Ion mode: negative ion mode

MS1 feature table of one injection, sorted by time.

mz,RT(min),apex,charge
494.096,16.06,3.4e1,-
1106.827,16.06,3.2e1,-
425.366,16.06,2.2e1,-
744.398,16.06,1.9e1,-
123.900,16.06,1.7e1,-
972.461,16.06,1.0e1,-
899.681,16.07,2.8e1,-
153.869,16.07,2.7e1,-
527.432,16.07,1.8e1,-
931.605,16.07,1.1e1,-
424.376,16.08,6.0e1,-
1026.545,16.08,2.0e1,-
306.751,16.08,1.5e1,-
135.889,16.08,1.5e1,-
176.836,16.08,8.6e0,-
1063.787,16.08,1.8e1,-
118.928,16.08,1.3e1,-
102.930,16.08,1.2e1,-
629.444,16.08,1.1e1,-
1147.835,16.08,1.1e1,-
495.335,16.09,3.2e1,-
118.904,16.09,1.3e1,-
201.847,16.10,2.1e1,-
888.674,16.11,5.5e1,-
494.112,16.11,3.4e1,-
127.870,16.11,1.3e1,-
699.511,16.12,4.1e1,-
183.851,16.12,9.1e0,-
199.800,16.13,5.3e1,-
775.419,16.13,2.2e1,-
1077.786,16.13,1.7e1,-
1027.562,16.13,1.6e1,-
236.816,16.13,1.4e1,-
814.382,16.13,8.0e0,-
1106.807,16.13,3.3e1,-
234.819,16.13,2.7e1,-
1133.826,16.13,2.6e1,-
713.181,16.13,2.3e1,-
496.108,16.13,1.2e1,-
846.605,16.14,5.5e1,-
219.845,16.14,5.4e1,-
657.499,16.14,4.2e1,-
831.617,16.14,4.1e1,-
1134.812,16.14,2.7e1,-
468.312,16.14,2.6e1,-
433.325,16.14,1.6e1,-
143.867,16.14,8.8e0,-
670.510,16.15,3.3e1,-
118.898,16.15,1.2e1,-
164.838,16.16,3.9e1,-
495.329,16.16,2.6e1,-
738.431,16.16,1.6e1,-
176.840,16.16,1.1e1,-
200.855,16.17,6.0e1,-
925.198,16.17,2.2e1,-
141.868,16.17,1.3e1,-
1077.812,16.17,1.2e1,-
494.103,16.18,3.3e1,-
1028.544,16.18,2.6e1,-
114.934,16.18,2.5e1,-
153.870,16.18,2.3e1,-
118.928,16.18,1.3e1,-
125.927,16.19,3.4e1,-
608.192,16.19,1.7e1,-
874.681,16.19,1.5e1,-
1120.813,16.19,1.4e1,-
123.901,16.20,2.2e1,-
479.324,16.20,1.9e1,-
846.342,16.21,4.3e1,1
1134.841,16.21,2.8e1,-
715.492,16.21,2.7e1,-
905.690,16.21,2.1e1,-
199.851,16.22,5.1e1,-
772.394,16.22,4.9e1,-
406.271,16.22,2.6e1,-
451.330,16.23,5.5e1,-
774.393,16.23,4.1e1,1
1028.519,16.23,2.0e1,-
452.328,16.23,1.9e1,-
102.934,16.23,1.1e1,-
670.498,16.24,3.5e1,-
575.430,16.24,2.6e1,-
509.327,16.24,4.9e1,-
806.352,16.24,1.2e1,-
831.617,16.25,4.4e1,-
848.321,16.25,2.8e1,-
713.189,16.25,2.7e1,-
492.114,16.25,2.7e1,-
657.494,16.25,2.6e1,-
671.518,16.25,2.1e1,-
132.869,16.25,2.1e1,-
849.356,16.25,1.4e1,-
772.383,16.26,4.8e1,-
844.330,16.26,4.7e1,-
705.482,16.26,3.5e1,-
1135.820,16.26,2.6e1,-
234.820,16.26,2.3e1,-
155.868,16.26,1.6e1,-
699.511,16.27,4.1e1,-
135.898,16.27,1.4e1,-
